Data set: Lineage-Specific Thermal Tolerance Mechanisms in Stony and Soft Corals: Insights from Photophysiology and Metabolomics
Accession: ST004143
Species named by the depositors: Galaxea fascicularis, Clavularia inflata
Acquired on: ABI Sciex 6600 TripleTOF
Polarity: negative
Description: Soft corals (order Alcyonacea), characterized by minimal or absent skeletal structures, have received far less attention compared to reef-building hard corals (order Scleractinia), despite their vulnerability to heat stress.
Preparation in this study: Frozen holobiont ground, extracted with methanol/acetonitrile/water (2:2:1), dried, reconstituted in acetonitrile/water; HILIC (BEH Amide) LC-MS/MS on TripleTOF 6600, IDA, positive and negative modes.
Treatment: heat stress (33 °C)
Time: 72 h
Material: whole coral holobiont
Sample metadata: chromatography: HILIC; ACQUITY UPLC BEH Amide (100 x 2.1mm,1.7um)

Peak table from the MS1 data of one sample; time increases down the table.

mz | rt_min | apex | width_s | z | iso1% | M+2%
495.315 | 0.45 | 5.5e6 | 3 | - | - | -
91.055 | 0.45 | 5.0e6 | 5 | - | - | -
337.185 | 0.45 | 4.5e6 | 3 | - | - | -
608.218 | 0.45 | 4.5e6 | 2 | - | - | -
497.294 | 0.45 | 2.7e6 | 6 | - | - | -
260.068 | 0.45 | 2.6e6 | 3 | - | - | -
262.920 | 0.45 | 1.6e6 | 3 | - | - | -
102.010 | 0.45 | 1.5e6 | 5 | - | - | -
653.302 | 0.46 | 9.5e6 | 2 | - | - | -
795.530 | 0.46 | 9.2e6 | 2 | 1 | 40 | -
276.088 | 0.46 | 7.8e6 | 3 | - | - | -
610.451 | 0.46 | 6.3e6 | 3 | 1 | 32 | -
323.169 | 0.46 | 6.2e6 | 3 | - | - | -
112.986 | 0.46 | 5.8e6 | 3 | - | - | -
210.041 | 0.46 | 5.1e6 | 3 | - | - | -
424.180 | 0.46 | 4.6e6 | 4 | - | - | -
383.190 | 0.46 | 4.3e6 | 5 | - | - | -
374.887 | 0.46 | 3.6e6 | 3 | - | - | -
410.164 | 0.46 | 3.6e6 | 5 | - | - | -
309.153 | 0.46 | 3.5e6 | 3 | - | - | -
303.099 | 0.46 | 3.3e6 | 5 | - | - | -
625.470 | 0.46 | 2.0e6 | 2 | - | - | -
226.036 | 0.46 | 1.4e6 | 3 | - | - | -
108.009 | 0.46 | 1.2e6 | 3 | - | - | -
201.070 | 0.47 | 9.1e6 | 3 | - | - | -
642.478 | 0.47 | 7.1e6 | 3 | - | - | -
221.085 | 0.47 | 6.7e6 | 3 | - | - | -
614.447 | 0.47 | 6.0e6 | 2 | - | - | -
162.056 | 0.47 | 4.1e6 | 4 | - | - | -
134.025 | 0.47 | 3.0e6 | 5 | - | - | -
389.270 | 0.47 | 2.2e6 | 3 | - | - | -
183.031 | 0.47 | 2.2e6 | 11 | - | - | -
93.021 | 0.47 | 1.8e6 | 4 | - | - | -
648.453 | 0.49 | 7.3e6 | 2 | - | - | -
136.040 | 0.49 | 6.3e6 | 3 | - | - | -
122.000 | 0.49 | 5.8e6 | 19 | - | - | -
480.902 | 0.49 | 5.0e6 | 3 | 2 | 55 | -
202.062 | 0.49 | 4.7e6 | 3 | - | - | -
198.006 | 0.49 | 3.7e6 | 6 | - | - | -
301.131 | 0.49 | 3.1e6 | 3 | - | - | -
563.399 | 0.49 | 2.8e6 | 4 | - | - | -
495.279 | 0.49 | 2.8e6 | 7 | - | - | -
115.030 | 0.49 | 1.8e6 | 3 | - | - | -
146.000 | 0.49 | 1.1e6 | 3 | - | - | -
317.143 | 0.50 | 9.2e6 | 3 | - | - | -
481.901 | 0.50 | 6.2e6 | 3 | 2 | 33 | -
82.961 | 0.50 | 5.4e6 | 3 | - | - | -
159.971 | 0.50 | 5.2e6 | 3 | - | - | -
504.895 | 0.50 | 4.8e6 | 5 | - | - | -
482.900 | 0.50 | 3.0e6 | 4 | - | - | -
207.070 | 0.50 | 2.8e6 | 2 | - | - | -
503.896 | 0.50 | 2.4e6 | 4 | - | - | -
522.217 | 0.50 | 2.3e6 | 4 | - | - | -
285.146 | 0.50 | 2.2e6 | 3 | - | - | -
75.009 | 0.50 | 1.8e6 | 4 | - | - | -
479.903 | 0.50 | 1.8e6 | 3 | - | - | -
381.174 | 0.50 | 1.2e6 | 3 | - | - | -
294.122 | 0.50 | 1.1e6 | 3 | - | - | -
230.094 | 0.51 | 1.0e7 | 3 | - | - | -
327.233 | 0.51 | 9.0e6 | 3 | - | - | -
442.191 | 0.51 | 4.8e6 | 5 | - | - | -
272.120 | 0.51 | 4.5e6 | 3 | - | - | -
612.467 | 0.51 | 4.1e6 | 3 | - | - | -
96.009 | 0.51 | 3.8e6 | 5 | - | - | -
191.046 | 0.51 | 3.6e6 | 5 | - | - | -
299.177 | 0.51 | 3.6e6 | 3 | - | - | -
82.030 | 0.51 | 3.6e6 | 17 | - | - | -
223.073 | 0.51 | 3.3e6 | 7 | - | - | -
505.894 | 0.51 | 2.9e6 | 5 | - | - | -
317.187 | 0.51 | 2.5e6 | 3 | - | - | -
528.888 | 0.51 | 2.1e6 | 4 | - | - | -
421.296 | 0.52 | 9.6e6 | 4 | 1 | 22 | -
165.041 | 0.52 | 9.3e6 | 3 | - | - | -
135.031 | 0.52 | 8.8e6 | 9 | - | - | -
275.202 | 0.52 | 7.7e6 | 3 | - | - | -
150.056 | 0.52 | 7.4e6 | 5 | - | - | -
279.233 | 0.52 | 7.2e6 | 4 | - | - | -
216.078 | 0.52 | 6.1e6 | 3 | - | - | -
84.951 | 0.52 | 4.9e6 | 5 | - | - | -
504.094 | 0.52 | 3.7e6 | 3 | - | - | -
297.047 | 0.52 | 3.1e6 | 3 | - | - | -
111.020 | 0.52 | 2.7e6 | 8 | - | - | -
107.036 | 0.52 | 2.6e6 | 9 | - | - | -
196.025 | 0.52 | 2.6e6 | 3 | - | - | -
131.036 | 0.52 | 2.5e6 | 7 | - | - | -
100.004 | 0.52 | 2.5e6 | 4 | - | - | -
134.036 | 0.52 | 1.7e6 | 7 | - | - | -
78.919 | 0.53 | 9.2e6 | 3 | - | - | -
796.600 | 0.53 | 9.2e6 | 3 | - | - | -
80.917 | 0.53 | 8.7e6 | 3 | - | - | -
287.202 | 0.53 | 8.6e6 | 3 | - | - | -
426.228 | 0.53 | 8.3e6 | 2 | - | - | -
616.462 | 0.53 | 8.3e6 | 5 | - | - | -
156.067 | 0.53 | 7.4e6 | 4 | - | - | -
630.478 | 0.53 | 7.1e6 | 3 | - | - | -
112.999 | 0.53 | 7.0e6 | 5 | - | - | -
534.105 | 0.53 | 6.0e6 | 3 | - | - | -
139.113 | 0.53 | 5.6e6 | 3 | - | - | -
1035.551 | 0.53 | 5.4e6 | 2 | - | - | -
531.070 | 0.53 | 4.7e6 | 3 | - | - | -
683.429 | 0.53 | 4.7e6 | 3 | - | - | -
124.040 | 0.53 | 4.2e6 | 4 | - | - | -
811.588 | 0.53 | 4.1e6 | 3 | - | - | -
165.067 | 0.53 | 3.7e6 | 5 | - | - | -
829.599 | 0.53 | 2.7e6 | 4 | - | - | -
463.379 | 0.53 | 2.7e6 | 3 | - | - | -
651.394 | 0.53 | 2.6e6 | 5 | - | - | -
195.103 | 0.53 | 2.2e6 | 4 | - | - | -
761.453 | 0.54 | 9.3e6 | 3 | - | - | -
593.385 | 0.54 | 9.2e6 | 3 | - | - | -
302.176 | 0.54 | 8.9e6 | 3 | - | - | -
477.359 | 0.54 | 8.1e6 | 3 | - | - | -
763.468 | 0.54 | 7.3e6 | 3 | - | - | -
166.015 | 0.54 | 7.2e6 | 3 | - | - | -
831.541 | 0.54 | 6.8e6 | 3 | 1 | 42 | -
188.963 | 0.54 | 5.7e6 | 3 | - | - | -
812.595 | 0.54 | 5.3e6 | 3 | 1 | 74 | -
191.997 | 0.54 | 5.0e6 | 3 | - | - | -
177.067 | 0.54 | 4.4e6 | 3 | - | - | -
323.260 | 0.54 | 4.4e6 | 3 | - | - | -
330.029 | 0.54 | 4.1e6 | 3 | - | - | -
91.022 | 0.54 | 4.0e6 | 3 | - | - | -
612.431 | 0.54 | 3.3e6 | 5 | - | - | -
552.094 | 0.54 | 2.8e6 | 3 | - | - | -
586.416 | 0.54 | 2.7e6 | 3 | - | - | -
291.197 | 0.54 | 2.1e6 | 3 | - | - | -
130.944 | 0.54 | 2.1e6 | 7 | - | - | -
361.202 | 0.55 | 1.0e7 | 3 | - | - | -
499.343 | 0.55 | 9.9e6 | 2 | - | - | -
224.027 | 0.55 | 8.4e6 | 3 | - | - | -
269.191 | 0.55 | 8.2e6 | 3 | - | - | -
251.104 | 0.55 | 8.0e6 | 2 | - | - | -
225.025 | 0.55 | 7.1e6 | 4 | - | - | -
669.402 | 0.55 | 6.9e6 | 3 | - | - | -
271.207 | 0.55 | 6.8e6 | 2 | - | - | -
333.244 | 0.55 | 6.7e6 | 2 | - | - | -
576.432 | 0.55 | 6.4e6 | 3 | - | - | -
600.432 | 0.55 | 6.4e6 | 3 | - | - | -
303.197 | 0.55 | 5.9e6 | 4 | - | - | -
591.370 | 0.55 | 5.6e6 | 3 | - | - | -
294.133 | 0.55 | 5.3e6 | 3 | - | - | -
832.492 | 0.55 | 5.0e6 | 4 | - | - | -
415.213 | 0.55 | 3.7e6 | 3 | - | - | -
355.228 | 0.55 | 3.3e6 | 3 | - | - | -
222.077 | 0.55 | 3.1e6 | 3 | - | - | -
240.060 | 0.55 | 2.6e6 | 4 | - | - | -
375.182 | 0.56 | 1.0e7 | 5 | 1 | 23 | -
197.118 | 0.56 | 9.3e6 | 2 | - | - | -
570.467 | 0.56 | 8.1e6 | 3 | - | - | -
661.339 | 0.56 | 7.9e6 | 3 | - | - | -
652.462 | 0.56 | 7.1e6 | 2 | - | - | -
196.062 | 0.56 | 5.0e6 | 3 | - | - | -
462.371 | 0.56 | 4.7e6 | 5 | - | - | -
419.208 | 0.56 | 4.4e6 | 5 | - | - | -
431.208 | 0.56 | 3.3e6 | 4 | - | - | -
179.108 | 0.56 | 3.2e6 | 3 | - | - | -
182.046 | 0.56 | 3.0e6 | 6 | - | - | -
168.031 | 0.56 | 2.9e6 | 6 | - | - | -
574.416 | 0.57 | 8.4e6 | 3 | - | - | -
362.136 | 0.57 | 8.2e6 | 3 | - | - | -
597.396 | 0.57 | 7.3e6 | 3 | - | - | -
607.426 | 0.58 | 1.0e7 | 5 | 1 | 31 | -
475.344 | 0.58 | 7.3e6 | 3 | 1 | 31 | -
477.213 | 0.58 | 6.2e6 | 3 | - | - | -
362.237 | 0.58 | 5.9e6 | 7 | - | - | -
780.519 | 0.58 | 5.3e6 | 3 | - | - | -
507.332 | 0.58 | 3.2e6 | 3 | - | - | -
242.067 | 0.58 | 1.7e6 | 5 | - | - | -
286.125 | 0.60 | 1.0e7 | 4 | 2 | 25 | -
293.133 | 0.60 | 7.9e6 | 5 | 2 | 38 | -
319.166 | 0.60 | 7.8e6 | 5 | - | - | -
493.354 | 0.60 | 6.7e6 | 2 | - | - | -
301.181 | 0.60 | 6.5e6 | 3 | - | - | -
287.166 | 0.60 | 5.8e6 | 3 | - | - | -
203.083 | 0.60 | 5.7e6 | 7 | - | - | -
430.224 | 0.60 | 5.1e6 | 3 | - | - | -
285.619 | 0.60 | 3.5e6 | 3 | - | - | -
317.176 | 0.60 | 3.5e6 | 7 | - | - | -
426.178 | 0.60 | 3.1e6 | 3 | - | - | -
319.192 | 0.60 | 3.0e6 | 3 | - | - | -
386.198 | 0.60 | 2.2e6 | 3 | - | - | -
315.161 | 0.60 | 2.2e6 | 3 | - | - | -
361.166 | 0.60 | 1.7e6 | 3 | - | - | -
285.186 | 0.61 | 9.3e6 | 3 | - | - | -
361.202 | 0.61 | 7.0e6 | 3 | - | - | -
452.192 | 0.61 | 5.3e6 | 3 | - | - | -
597.451 | 0.61 | 5.3e6 | 3 | - | - | -
299.166 | 0.61 | 4.0e6 | 3 | - | - | -
309.150 | 0.62 | 8.9e6 | 2 | - | - | -
343.155 | 0.62 | 8.3e6 | 2 | - | - | -
265.160 | 0.62 | 7.0e6 | 2 | - | - | -
204.981 | 0.62 | 2.9e6 | 3 | - | - | -
407.208 | 0.63 | 8.0e6 | 7 | - | - | -
813.485 | 0.63 | 6.2e6 | 6 | 1 | 75 | -
311.296 | 0.63 | 4.0e6 | 12 | - | - | -
636.437 | 0.63 | 3.2e6 | 5 | - | - | -
152.996 | 0.64 | 8.5e6 | 4 | - | - | -
309.280 | 0.64 | 4.4e6 | 3 | - | - | -
634.471 | 0.64 | 3.6e6 | 5 | - | - | -
539.098 | 0.64 | 3.2e6 | 5 | - | - | -
78.959 | 0.65 | 9.6e6 | 3 | - | - | -
392.146 | 0.65 | 9.5e6 | 6 | - | - | -
463.226 | 0.65 | 9.0e6 | 3 | - | - | -
439.179 | 0.65 | 7.8e6 | 3 | - | - | -
175.149 | 0.65 | 7.7e6 | 3 | - | - | -
463.283 | 0.65 | 7.1e6 | 2 | - | - | -
305.249 | 0.65 | 6.2e6 | 3 | - | - | -
415.179 | 0.65 | 6.1e6 | 5 | - | - | -
451.284 | 0.65 | 5.8e6 | 3 | - | - | -
291.197 | 0.66 | 8.0e6 | 11 | - | - | -
427.262 | 0.66 | 7.6e6 | 4 | - | - | -
363.254 | 0.66 | 6.8e6 | 9 | - | - | -
325.202 | 0.66 | 5.7e6 | 3 | - | - | -
269.212 | 0.66 | 4.5e6 | 9 | - | - | -
265.181 | 0.66 | 3.5e6 | 11 | - | - | -
771.517 | 0.67 | 9.1e6 | 4 | 1 | 58 | -
768.484 | 0.67 | 8.7e6 | 3 | - | - | -
441.323 | 0.67 | 8.6e6 | 4 | - | - | -
866.518 | 0.67 | 8.3e6 | 5 | 1 | 35 | -
792.504 | 0.67 | 5.9e6 | 3 | - | - | -
295.228 | 0.67 | 5.3e6 | 3 | - | - | -
195.103 | 0.67 | 3.8e6 | 8 | - | - | -
409.296 | 0.67 | 3.4e6 | 7 | - | - | -
188.399 | 0.67 | 2.8e6 | 12 | - | - | -
343.228 | 0.67 | 2.7e6 | 9 | - | - | -
381.265 | 0.68 | 9.2e6 | 9 | - | - | -
588.412 | 0.68 | 7.2e6 | 3 | 1 | 44 | -
289.181 | 0.68 | 3.9e6 | 10 | - | - | -
786.530 | 0.68 | 3.2e6 | 5 | - | - | -
91.030 | 0.69 | 1.0e7 | 13 | - | - | -
87.020 | 0.69 | 8.3e6 | 12 | - | - | -
79.030 | 0.69 | 7.1e6 | 12 | - | - | -
509.349 | 0.69 | 5.7e6 | 6 | - | - | -
135.020 | 0.69 | 4.8e6 | 11 | - | - | -
509.241 | 0.69 | 3.1e6 | 4 | - | - | -
327.160 | 0.69 | 2.7e6 | 7 | - | - | -
271.207 | 0.69 | 2.1e6 | 7 | - | - | -
115.051 | 0.69 | 1.7e6 | 11 | - | - | -
118.927 | 0.69 | 1.3e6 | 6 | - | - | -
103.015 | 0.71 | 9.5e6 | 4 | - | - | -
477.359 | 0.71 | 6.6e6 | 9 | 1 | 35 | -
98.025 | 0.71 | 5.9e6 | 11 | - | - | -
274.003 | 0.71 | 4.1e6 | 11 | - | - | -
595.422 | 0.71 | 3.7e6 | 5 | - | - | -
274.145 | 0.71 | 1.8e6 | 3 | - | - | -
161.011 | 0.71 | 1.8e6 | 13 | - | - | -
118.041 | 0.71 | 1.6e6 | 11 | - | - | -
312.226 | 0.71 | 1.2e6 | 7 | - | - | -
117.929 | 0.72 | 4.8e6 | 9 | - | - | -
108.020 | 0.72 | 4.4e6 | 12 | - | - | -
293.249 | 0.72 | 4.3e6 | 6 | - | - | -
629.455 | 0.72 | 2.7e6 | 3 | - | - | -
120.020 | 0.72 | 2.3e6 | 15 | - | - | -
120.057 | 0.72 | 2.3e6 | 9 | - | - | -
75.809 | 0.72 | 1.7e6 | 3 | - | - | -
124.052 | 0.72 | 1.6e6 | 9 | - | - | -
121.030 | 0.72 | 1.4e6 | 3 | - | - | -
278.104 | 0.72 | 1.4e6 | 3 | - | - | -
182.047 | 0.72 | 1.4e6 | 15 | - | - | -
321.110 | 0.72 | 9.3e5 | 4 | - | - | -
307.265 | 0.73 | 6.4e6 | 8 | - | - | -
297.280 | 0.73 | 6.0e6 | 8 | - | - | -
209.057 | 0.73 | 5.8e6 | 5 | - | - | -
493.354 | 0.73 | 4.1e6 | 6 | 1 | 38 | -
319.192 | 0.73 | 3.3e6 | 3 | - | - | -
157.052 | 0.73 | 2.9e6 | 11 | - | - | -
260.247 | 0.73 | 1.9e6 | 4 | - | - | -
463.379 | 0.73 | 1.6e6 | 6 | - | - | -
109.041 | 0.73 | 1.6e6 | 9 | - | - | -
136.999 | 0.73 | 1.5e6 | 10 | - | - | -
250.036 | 0.73 | 1.3e6 | 4 | - | - | -
296.078 | 0.73 | 1.3e6 | 3 | - | - | -
169.015 | 0.73 | 1.2e6 | 5 | - | - | -
215.002 | 0.74 | 4.8e6 | 13 | - | - | -
203.083 | 0.74 | 4.1e6 | 5 | - | - | -
230.013 | 0.74 | 4.1e6 | 12 | - | - | -
110.036 | 0.74 | 4.1e6 | 11 | - | - | -
359.223 | 0.74 | 3.5e6 | 11 | - | - | -
1097.728 | 0.74 | 3.4e6 | 5 | 1 | 73 | -
135.945 | 0.74 | 3.0e6 | 13 | - | - | -
335.044 | 0.74 | 2.8e6 | 7 | - | - | -
1095.714 | 0.74 | 2.3e6 | 7 | 1 | 53 | -
184.062 | 0.74 | 2.2e6 | 7 | - | - | -
111.009 | 0.74 | 2.2e6 | 6 | - | - | -
185.999 | 0.74 | 1.7e6 | 7 | - | - | -
86.001 | 0.74 | 1.6e6 | 9 | - | - | -
86.025 | 0.74 | 1.5e6 | 10 | - | - | -
113.036 | 0.74 | 1.5e6 | 9 | - | - | -
289.218 | 0.74 | 1.2e6 | 7 | - | - | -
748.530 | 0.74 | 1.1e6 | 6 | - | - | -
214.072 | 0.75 | 9.8e6 | 4 | - | - | -
257.228 | 0.75 | 8.0e6 | 5 | 1 | 17 | -
832.485 | 0.75 | 3.6e6 | 6 | - | - | -
439.343 | 0.75 | 2.9e6 | 6 | - | - | -
136.943 | 0.75 | 2.5e6 | 11 | - | - | -
272.020 | 0.75 | 2.3e6 | 7 | - | - | -
399.158 | 0.75 | 1.6e6 | 5 | - | - | -
166.051 | 0.75 | 1.6e6 | 9 | - | - | -
523.259 | 0.75 | 1.6e6 | 12 | - | - | -
84.028 | 0.75 | 1.4e6 | 7 | - | - | -
180.017 | 0.75 | 1.3e6 | 3 | - | - | -
196.062 | 0.75 | 1.1e6 | 7 | - | - | -
170.047 | 0.75 | 1.1e6 | 11 | - | - | -
267.233 | 0.76 | 9.2e6 | 5 | - | - | -
269.249 | 0.76 | 8.9e6 | 4 | 1 | 17 | -
337.239 | 0.76 | 5.0e6 | 10 | 1 | 31 | -
1071.714 | 0.76 | 4.9e6 | 7 | 1 | 96 | -
152.986 | 0.76 | 3.3e6 | 7 | - | - | -
212.002 | 0.76 | 3.3e6 | 13 | - | - | -
231.212 | 0.76 | 2.2e6 | 5 | - | - | -
96.009 | 0.76 | 2.1e6 | 15 | - | - | -
245.013 | 0.76 | 2.0e6 | 15 | - | - | -
95.025 | 0.76 | 2.0e6 | 11 | - | - | -
293.177 | 0.76 | 1.9e6 | 8 | - | - | -
363.181 | 0.76 | 1.8e6 | 7 | - | - | -
387.254 | 0.76 | 1.5e6 | 5 | - | - | -
379.286 | 0.76 | 1.5e6 | 5 | - | - | -
137.995 | 0.76 | 1.5e6 | 14 | - | - | -
88.004 | 0.76 | 1.5e6 | 10 | - | - | -
551.252 | 0.76 | 1.3e6 | 6 | - | - | -
119.025 | 0.76 | 1.2e6 | 7 | - | - | -
122.025 | 0.76 | 1.2e6 | 9 | - | - | -
187.026 | 0.76 | 1.1e6 | 5 | - | - | -
307.192 | 0.77 | 8.4e6 | 9 | 1 | 26 | -
311.223 | 0.77 | 8.3e6 | 8 | - | - | -
100.999 | 0.77 | 6.6e6 | 11 | - | - | -
305.176 | 0.77 | 6.2e6 | 9 | - | - | -
361.202 | 0.77 | 6.0e6 | 3 | - | - | -
334.211 | 0.77 | 5.4e6 | 11 | - | - | -
345.171 | 0.77 | 4.2e6 | 8 | - | - | -
203.021 | 0.77 | 3.5e6 | 4 | - | - | -
254.067 | 0.77 | 3.4e6 | 7 | - | - | -
414.229 | 0.77 | 3.4e6 | 4 | - | - | -
1069.698 | 0.77 | 3.4e6 | 4 | 1 | 54 | -
107.036 | 0.77 | 2.5e6 | 11 | - | - | -
185.010 | 0.77 | 2.5e6 | 10 | - | - | -
158.047 | 0.77 | 2.4e6 | 11 | - | - | -
143.036 | 0.77 | 2.2e6 | 15 | - | - | -
511.292 | 0.77 | 2.0e6 | 10 | - | - | -
209.118 | 0.77 | 1.9e6 | 9 | - | - | -
856.486 | 0.77 | 1.8e6 | 3 | - | - | -
159.031 | 0.77 | 1.6e6 | 8 | - | - | -
136.015 | 0.77 | 1.4e6 | 11 | - | - | -
211.134 | 0.77 | 1.3e6 | 4 | - | - | -
124.999 | 0.77 | 1.3e6 | 10 | - | - | -
569.385 | 0.77 | 1.1e6 | 3 | - | - | -
168.032 | 0.77 | 1.1e6 | 7 | - | - | -
411.312 | 0.78 | 8.2e6 | 3 | 1 | 31 | -
803.451 | 0.78 | 6.2e6 | 8 | 1 | 53 | -
841.514 | 0.78 | 5.5e6 | 6 | 1 | 61 | -
349.202 | 0.78 | 5.4e6 | 13 | - | - | -
831.477 | 0.78 | 5.4e6 | 5 | - | - | -
347.186 | 0.78 | 4.9e6 | 9 | 1 | 32 | -
997.557 | 0.78 | 4.6e6 | 10 | - | - | -
830.470 | 0.78 | 4.6e6 | 6 | - | - | -
829.466 | 0.78 | 4.0e6 | 5 | - | - | -
392.147 | 0.78 | 4.0e6 | 5 | - | - | -
287.202 | 0.78 | 3.9e6 | 3 | - | - | -
1049.728 | 0.78 | 3.9e6 | 5 | - | - | -
1023.714 | 0.78 | 3.8e6 | 6 | 1 | 81 | -
371.259 | 0.78 | 3.8e6 | 5 | - | - | -
1051.743 | 0.78 | 3.6e6 | 4 | 1 | 43 | -
112.999 | 0.78 | 2.8e6 | 11 | - | - | -
1045.696 | 0.78 | 2.8e6 | 3 | 1 | 84 | -
795.507 | 0.78 | 2.6e6 | 7 | 1 | 71 | -
114.934 | 0.78 | 2.5e6 | 10 | - | - | -
793.486 | 0.78 | 2.4e6 | 3 | - | - | -
303.160 | 0.78 | 2.2e6 | 9 | - | - | -
807.471 | 0.78 | 1.9e6 | 6 | - | - | -
833.485 | 0.78 | 1.9e6 | 7 | - | - | -
113.024 | 0.78 | 1.8e6 | 10 | - | - | -
1043.682 | 0.78 | 1.6e6 | 5 | - | - | -
351.255 | 0.78 | 1.6e6 | 5 | - | - | -
238.036 | 0.78 | 1.5e6 | 7 | - | - | -
337.104 | 0.78 | 1.5e6 | 3 | - | - | -
167.036 | 0.78 | 1.5e6 | 12 | - | - | -
212.057 | 0.78 | 1.4e6 | 7 | - | - | -
537.307 | 0.78 | 1.2e6 | 5 | - | - | -
136.052 | 0.78 | 1.1e6 | 4 | - | - | -
115.030 | 0.78 | 9.2e5 | 5 | - | - | -
155.036 | 0.78 | 8.8e5 | 6 | - | - | -
99.020 | 0.79 | 8.1e6 | 11 | - | - | -
445.309 | 0.79 | 7.9e6 | 4 | 1 | 23 | -
572.417 | 0.79 | 7.1e6 | 7 | - | - | -
239.202 | 0.79 | 6.9e6 | 3 | - | - | -
345.243 | 0.79 | 6.7e6 | 5 | - | - | -
135.031 | 0.79 | 6.6e6 | 11 | - | - | -
839.499 | 0.79 | 6.0e6 | 6 | 1 | 64 | -
805.462 | 0.79 | 3.9e6 | 7 | 1 | 42 | -
86.008 | 0.79 | 3.2e6 | 11 | - | - | -
169.087 | 0.79 | 3.1e6 | 4 | - | - | -
210.023 | 0.79 | 2.9e6 | 7 | - | - | -
87.009 | 0.79 | 2.9e6 | 13 | - | - | -
838.512 | 0.79 | 2.8e6 | 4 | - | - | -
171.103 | 0.79 | 2.6e6 | 5 | - | - | -
75.009 | 0.79 | 2.1e6 | 9 | - | - | -
261.186 | 0.79 | 2.1e6 | 6 | - | - | -
111.020 | 0.79 | 1.9e6 | 11 | - | - | -
216.981 | 0.79 | 1.8e6 | 22 | - | - | -
129.970 | 0.79 | 1.3e6 | 9 | - | - | -
